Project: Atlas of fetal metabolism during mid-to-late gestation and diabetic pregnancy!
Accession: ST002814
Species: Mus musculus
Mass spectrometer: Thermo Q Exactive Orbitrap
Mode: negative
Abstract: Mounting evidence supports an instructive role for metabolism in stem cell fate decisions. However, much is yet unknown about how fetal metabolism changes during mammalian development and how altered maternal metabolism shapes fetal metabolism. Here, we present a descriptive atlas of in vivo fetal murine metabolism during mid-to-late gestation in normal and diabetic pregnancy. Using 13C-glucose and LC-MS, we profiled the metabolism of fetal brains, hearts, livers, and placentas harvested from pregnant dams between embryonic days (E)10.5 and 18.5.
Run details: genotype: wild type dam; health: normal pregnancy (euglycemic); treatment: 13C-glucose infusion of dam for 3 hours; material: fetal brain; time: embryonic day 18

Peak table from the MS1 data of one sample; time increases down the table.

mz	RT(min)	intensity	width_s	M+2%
116.9057	12.49	1.2e4	379	-
516.1560	12.55	1.4e5	17	-
592.1496	12.55	3.3e4	17	-
859.2031	12.55	2.2e4	13	-
614.1312	12.55	1.7e4	17	-
446.0170	12.55	1.6e4	26	-
518.1304	12.55	1.3e4	13	-
199.0966	12.55	1.2e4	232	-
492.8648	12.55	1.0e4	13	-
538.1388	12.60	6.3e4	20	-
668.2843	12.60	4.7e4	13	-
690.2676	12.60	3.8e4	13	-
173.1275	12.60	2.8e4	23	-
385.9948	12.60	2.1e4	29	-
532.1190	12.60	2.0e4	17	-
341.1907	12.60	1.8e4	17	-
560.1193	12.60	1.6e4	13	-
335.9013	12.60	1.2e4	105	-
144.0653	12.60	1.0e4	232	-
226.1077	12.60	1.0e4	211	-
195.9048	12.66	1.2e5	62	-
347.2152	12.66	1.1e5	20	-
272.8827	12.66	9.9e4	69	-
271.0809	12.66	6.1e4	27	-
178.0586	12.66	5.6e4	31	-
174.1007	12.66	5.0e4	27	-
336.8975	12.66	3.1e4	105	-
411.0889	12.66	2.8e4	116	-
196.9023	12.66	2.7e4	59	-
156.0766	12.66	2.6e4	24	-
290.8934	12.66	2.4e4	52	-
182.9989	12.66	1.9e4	27	-
485.0249	12.66	1.7e4	27	-
369.1848	12.66	1.6e4	20	-
176.1135	12.66	1.4e4	17	-
174.0396	12.66	1.4e4	109	-
170.0811	12.66	1.2e4	229	-
407.1428	12.66	1.2e4	14	-
201.0758	12.66	1.0e4	208	-
215.0808	12.66	1.0e4	14	-
369.1969	12.71	1.4e5	20	-
235.0781	12.71	1.0e5	27	-
229.0611	12.71	8.1e4	31	-
279.0681	12.71	7.2e4	27	-
213.0834	12.71	6.6e4	31	-
293.0627	12.71	5.9e4	31	-
257.0862	12.71	5.6e4	27	-
384.1916	12.71	5.5e4	27	-
253.0761	12.71	4.8e4	27	-
391.1791	12.71	4.3e4	17	-
295.0328	12.71	4.3e4	27	-
211.0592	12.71	3.3e4	31	-
319.0626	12.71	3.3e4	20	-
343.0624	12.71	3.0e4	27	-
315.0443	12.71	2.9e4	27	-
173.1110	12.71	2.9e4	23	-
173.0446	12.71	2.8e4	27	-
173.0775	12.71	2.5e4	17	-
251.0936	12.71	1.9e4	23	-
173.1095	12.71	1.8e4	27	-
445.1918	12.71	1.7e4	17	-
295.0418	12.71	1.5e4	27	-
407.0479	12.71	1.5e4	24	-
373.0651	12.71	1.4e4	13	-
391.1664	12.71	1.3e4	14	-
273.0603	12.71	1.1e4	17	-
329.0707	12.71	1.1e4	17	-
347.0687	12.71	1.0e4	23	-
222.0838	12.71	1.0e4	27	-
301.0500	12.77	5.7e4	30	-
362.1472	12.77	2.7e4	31	-
319.0480	12.77	2.5e4	27	-
182.9820	12.77	1.4e4	17	-
251.0522	12.77	1.4e4	27	-
400.9962	12.77	1.1e4	17	-
145.0605	12.77	1.1e4	81	-
94.9916	12.83	1.5e5	34	-
154.9460	12.83	1.4e5	170	-
173.9564	12.83	1.2e5	166	-
174.9536	12.83	7.5e4	145	-
124.0060	12.83	3.6e4	95	-
335.0255	12.83	2.4e4	27	-
310.9015	12.83	2.4e4	91	-
233.9235	12.83	2.0e4	74	-
155.9456	12.83	1.5e4	109	-
292.8908	12.83	1.2e4	120	-
337.0265	12.83	1.2e4	20	-
341.0421	12.83	1.2e4	21	-
232.9239	12.88	1.3e5	109	-
183.0286	12.88	9.1e4	76	-
182.9961	12.88	2.3e4	60	-
95.0036	12.88	2.2e4	205	-
234.9206	12.88	1.3e4	81	-
182.9784	12.94	1.9e4	21	-
173.0173	12.94	1.2e4	59	-
172.9326	12.94	1.1e4	53	-
182.9344	13.00	7.7e4	35	-
94.9689	13.00	2.0e4	55	-
187.1190	13.06	1.1e5	24	-
136.9608	13.06	2.5e4	180	-
112.9360	13.06	2.4e4	24	-
350.8595	13.06	1.3e4	98	-
117.0394	13.06	1.2e4	365	-
182.9270	13.06	1.1e4	21	-
184.9336	13.11	2.5e4	62	-
317.8733	13.11	2.2e4	31	-
209.1008	13.11	1.9e4	24	-
197.9568	13.11	1.5e4	193	-
276.9317	13.17	3.3e4	140	-
158.9748	13.17	2.4e4	222	-
139.0057	13.17	1.4e4	190	-
184.9372	13.17	1.4e4	28	-
449.1039	13.23	1.2e5	25	20
174.9458	13.23	3.6e4	126	-
471.0860	13.23	2.8e4	18	-
208.9338	13.23	2.3e4	155	-
224.0481	13.23	2.2e4	18	-
168.9476	13.23	1.5e4	176	-
358.8795	13.23	1.1e4	74	-
360.8874	13.23	1.0e4	110	-
94.9916	13.29	1.9e5	28	-
118.9502	13.29	4.2e4	219	-
136.9482	13.29	2.8e4	170	-
192.9185	13.29	2.6e4	177	-
152.9257	13.29	2.5e4	151	-
328.0577	13.29	1.4e4	109	-
286.0126	13.29	1.4e4	159	-
275.9346	13.29	1.1e4	169	-
198.9532	13.35	5.5e4	303	-
188.9534	13.35	1.8e4	194	-
258.8911	13.35	1.6e4	208	-
156.9537	13.35	1.2e4	198	-
174.9169	13.35	1.1e4	201	-
214.9386	13.35	1.1e4	121	-
240.0217	13.35	1.0e4	152	-
182.9372	13.41	8.4e4	63	-
206.0458	13.41	7.6e4	219	-
74.9924	13.41	6.9e4	382	-
220.9354	13.41	3.0e4	201	-
94.9690	13.41	2.1e4	85	-
320.8954	13.41	2.1e4	67	-
236.9206	13.41	1.4e4	78	-
408.8891	13.41	1.2e4	39	-
176.9409	13.47	3.2e4	212	-
182.9790	13.47	2.1e4	57	-
79.9556	13.47	1.1e4	215	-
166.1098	13.47	1.0e4	152	-
258.9204	13.53	4.3e4	172	-
298.9129	13.53	4.1e4	173	-
194.9390	13.53	3.3e4	177	-
196.9277	13.53	2.1e4	124	-
297.9166	13.53	1.3e4	138	-
257.9241	13.53	1.3e4	141	-
182.9302	13.59	4.0e4	64	-
268.0706	13.59	2.5e4	173	-
250.0361	13.65	6.9e4	219	-
182.9554	13.65	6.8e4	114	-
158.9428	13.65	4.8e4	222	-
184.9517	13.65	2.0e4	83	-
290.0163	13.65	1.5e4	187	-
152.9699	13.65	1.5e4	177	-
180.9511	13.65	1.3e4	131	-
140.9642	13.70	1.3e5	219	-
183.0264	13.77	5.0e4	25	-
214.9328	13.77	2.0e4	184	-
142.9618	13.77	1.8e4	226	-
260.8731	13.83	1.7e5	29	-
118.9408	13.83	7.2e4	29	-
378.8425	13.83	2.2e4	29	-
300.8529	13.83	1.9e4	29	-
471.9605	13.83	1.6e4	28	-
322.8474	13.83	1.5e4	22	-
358.8495	13.83	1.4e4	22	-
138.9309	13.83	1.3e4	28	-
215.0464	13.83	1.1e4	208	-
388.8191	13.83	1.0e4	29	-
282.8550	13.88	4.9e4	29	-
184.8947	13.88	3.2e4	84	-
276.8470	13.88	1.4e4	25	-
146.9196	13.88	1.4e4	22	-
240.8953	13.88	1.3e4	28	-
280.8599	13.88	1.3e4	22	-
316.8303	13.88	1.1e4	18	-
298.8288	13.88	1.0e4	18	-
132.9830	13.94	2.3e4	184	-
95.0046	13.94	1.2e4	36	-
484.8784	14.00	1.6e4	75	-
297.1523	14.00	1.3e4	229	-
129.0372	14.00	1.1e4	53	-
406.9014	14.06	1.5e5	146	11
158.9241	14.06	1.3e5	25	-
340.8390	14.06	1.3e5	29	-
183.0285	14.06	9.2e4	50	-
358.8370	14.06	3.5e4	36	-
178.9141	14.06	2.9e4	29	-
380.8191	14.06	1.9e4	25	-
186.9032	14.06	1.8e4	21	-
388.8909	14.06	1.7e4	71	-
384.8028	14.06	1.6e4	25	-
416.8330	14.06	1.2e4	99	-
